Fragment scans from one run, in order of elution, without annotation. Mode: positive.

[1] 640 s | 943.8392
	59.0628 [8]
	88.1170 [9]
	601.5305 [65]
	603.5364 [8]
	638.8888 [33]
	644.5649 [123]
	645.5739 [67]
	646.5890 [117]
	926.8090 [40]
	926.8401 [48]
	943.8483 [1000]

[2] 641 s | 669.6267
	136.1174 [28]
	147.1152 [22]
	148.1233 [22]
	161.1308 [23]
	162.1353 [37]
	190.1621 [21]
	203.1786 [28]
	216.1779 [24]
	220.2114 [34]
	258.2255 [38]
	259.2400 [40]
	261.2549 [27]
	369.3505 [259]
	370.3561 [843]
	371.3603 [1000]
	372.3621 [449]
	669.6255 [686]

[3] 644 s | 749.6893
	100.1123 [273]
	101.1169 [28]
	101.1270 [11]
	184.0736 [30]
	319.2018 [83]
	320.1905 [30]
	320.2079 [50]
	369.3566 [86]
	370.3487 [43]
	371.3504 [162]
	380.2144 [11]
	380.2260 [33]
	749.6937 [1000]

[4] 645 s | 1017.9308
	102.1273 [12]
	135.1140 [14]
	149.1284 [11]
	161.1374 [16]
	203.1814 [37]
	219.2155 [37]
	243.2072 [14]
	369.3521 [422]
	649.6160 [16]
	859.7237 [18]
	859.7858 [90]
	883.7660 [79]
	883.7911 [27]
	935.7534 [9]
	935.8138 [57]
	959.8123 [10]
	1015.2018 [39]
	1017.9296 [1000]

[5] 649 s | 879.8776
	577.5195 [487]
	578.5239 [933]
	579.5352 [486]
	580.5378 [882]
	605.5510 [444]
	606.5545 [1000]
	862.7919 [22]

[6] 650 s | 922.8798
	74.1015 [13]
	575.5062 [56]
	577.5328 [94]
	601.5132 [19]
	623.5959 [88]
	922.8741 [1000]

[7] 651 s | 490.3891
	83.0850 [154]
	88.1119 [159]
	100.1098 [339]
	102.1266 [57]
	490.3847 [1000]

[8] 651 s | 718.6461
	135.1197 [29]
	161.1284 [61]
	184.0762 [26]
	185.0764 [27]
	229.1988 [34]
	233.2200 [30]
	369.3495 [1000]
	397.3883 [79]
	718.6450 [452]

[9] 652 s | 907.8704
	59.0636 [391]
	577.5192 [269]
	578.5271 [431]
	581.5445 [61]
	603.5436 [99]
	604.5485 [141]
	605.5458 [943]
	606.5512 [961]
	607.5616 [855]
	608.5668 [1000]
	609.5628 [188]
	610.5748 [126]
	633.5743 [241]
	634.5822 [508]
	636.5970 [75]

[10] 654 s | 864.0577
	308.2901 [21]
	563.5474 [373]
	564.5393 [1000]
	577.5276 [86]
	578.5214 [294]
	589.5520 [295]
	590.5607 [914]
	604.5444 [58]
	606.5474 [29]
	846.8044 [348]

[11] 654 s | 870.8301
	575.5223 [18]
	579.5372 [214]
	580.5432 [147]
	581.5402 [333]
	582.5385 [390]
	582.5668 [9]
	582.5742 [18]
	583.5410 [405]
	599.4994 [68]
	812.6148 [32]
	870.8261 [1000]

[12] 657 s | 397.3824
	173.0418 [716]
	336.9697 [1000]
	337.0020 [500]

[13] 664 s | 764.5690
	102.1270 [103]
	102.1346 [24]
	184.0677 [53]
	579.5336 [74]
	764.5735 [1000]

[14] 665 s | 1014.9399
	100.1130 [900]
	954.8324 [1000]

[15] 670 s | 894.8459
	551.5156 [48]
	565.5198 [25]
	579.5370 [220]
	593.5472 [50]
	594.5952 [13]
	597.4877 [38]
	607.5627 [603]
	621.5654 [19]
	621.5974 [60]
	649.6048 [26]
	677.6381 [20]
	829.6683 [35]
	894.8515 [1000]

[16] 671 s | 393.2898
	121.0319 [31]
	149.0224 [361]
	150.0267 [521]
	151.0267 [392]
	169.0357 [60]
	281.1637 [140]
	287.8953 [510]
	297.9175 [431]
	393.2927 [1000]

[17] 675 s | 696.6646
	287.2849 [39]
	327.2268 [105]
	328.2375 [105]
	369.3497 [1000]
	397.3749 [326]
	397.3966 [92]
	579.5334 [28]
	581.5432 [901]
	696.6624 [158]

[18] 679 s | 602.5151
	88.1134 [421]
	102.1311 [21]
	602.5085 [1000]

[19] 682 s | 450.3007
	59.0605 [36]
	88.1110 [262]
	263.0150 [75]
	365.1037 [1000]

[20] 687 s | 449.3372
	59.0628 [248]
	102.1338 [50]
	328.9934 [120]
	386.3588 [130]
	389.0086 [33]
	449.3400 [1000]

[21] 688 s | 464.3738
	74.0977 [1000]
	88.1173 [72]

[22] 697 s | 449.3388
	59.0638 [227]
	387.0980 [13]
	449.3359 [1000]

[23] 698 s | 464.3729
	74.0986 [334]
	88.1116 [14]
	223.0629 [68]
	341.0139 [84]
	429.0974 [95]
	431.0864 [284]
	447.1190 [322]
	464.3739 [1000]

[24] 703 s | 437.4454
	88.1120 [339]
	102.1315 [130]
	256.9660 [413]
	317.0475 [138]
	350.1704 [434]
	350.2060 [48]
	354.2122 [436]
	377.1349 [200]
	377.1939 [1000]
	377.2621 [300]
	437.4463 [835]

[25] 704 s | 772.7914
	71.0903 [9]
	97.1009 [23]
	111.1167 [34]
	125.1314 [20]
	135.1156 [13]
	139.1475 [23]
	141.1646 [15]
	173.1319 [11]
	181.1916 [26]
	184.0724 [116]
	211.2429 [16]
	221.1990 [12]
	279.2308 [61]
	298.2865 [15]
	347.3671 [16]
	433.4055 [41]
	447.4258 [18]
	447.5078 [24]
	475.5243 [305]
	489.4741 [19]
	492.5426 [47]
	492.5622 [53]
	517.4973 [22]
	545.5381 [13]
	559.5302 [20]
	571.6167 [70]
	581.5250 [27]
	589.5185 [20]
	643.6335 [14]
	671.5811 [15]
	675.4694 [22]
	755.7634 [470]
	755.8073 [19]
	772.7894 [1000]

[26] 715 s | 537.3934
	281.0472 [26]
	282.0545 [64]
	416.0383 [12]
	504.1164 [41]
	520.1438 [14]
	537.3956 [1000]

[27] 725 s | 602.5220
	88.1124 [1000]
	212.1209 [190]
	525.2189 [598]
	602.5302 [587]

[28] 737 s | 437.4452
	88.1126 [1000]
	256.9690 [554]
	437.4515 [723]

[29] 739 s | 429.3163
	88.1092 [50]
	102.1308 [126]
	103.1338 [36]
	165.0914 [218]
	341.0171 [33]
	429.3210 [1000]

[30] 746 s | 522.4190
	85.0271 [134]
	88.1151 [45]
	132.1382 [1000]
	145.0525 [116]
	163.0619 [154]
	325.1144 [436]
	522.4154 [497]

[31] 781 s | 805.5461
	413.2701 [270]
	414.2709 [406]
	415.2618 [47]
	415.2788 [130]
	622.4987 [14]
	805.5510 [1000]

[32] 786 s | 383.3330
	81.0699 [15]
	88.1150 [10]
	322.9901 [143]
	339.0012 [40]
	383.3320 [1000]

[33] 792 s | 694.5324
	579.5358 [1000]
	677.5321 [28]
	694.5421 [302]

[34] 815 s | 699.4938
	579.5280 [124]
	601.5154 [130]
	699.4952 [1000]

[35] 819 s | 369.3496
	88.1153 [83]
	221.0044 [39]
	369.3519 [1000]

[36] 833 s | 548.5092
	88.1155 [96]
	102.1291 [103]
	149.0595 [187]
	167.0721 [94]
	317.1055 [78]
	419.3506 [597]
	419.3802 [89]
	475.4118 [1000]
	489.2459 [258]
	548.5052 [785]

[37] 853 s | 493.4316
	102.1286 [1000]
	103.1319 [238]
	364.1799 [27]
	476.2835 [23]
	476.2968 [46]

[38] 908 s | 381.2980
	102.1297 [48]
	216.9579 [23]
	260.9580 [382]
	320.9220 [127]
	320.9509 [311]
	321.0101 [28]
	381.2973 [1000]

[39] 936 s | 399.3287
	88.1135 [22]
	256.9657 [332]
	338.9682 [1000]
	339.1580 [64]
	399.3291 [35]

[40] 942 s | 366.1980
	88.1126 [440]
	201.0418 [192]
	204.0574 [51]
	264.0297 [59]
	279.0931 [723]
	280.9394 [151]
	296.9189 [124]
	366.2001 [1000]

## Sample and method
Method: positive mode
Run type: pooled QC
Title: Metabolomics Workbench ST000671 - GNPS - LCR/HCR rat mitochondrial study
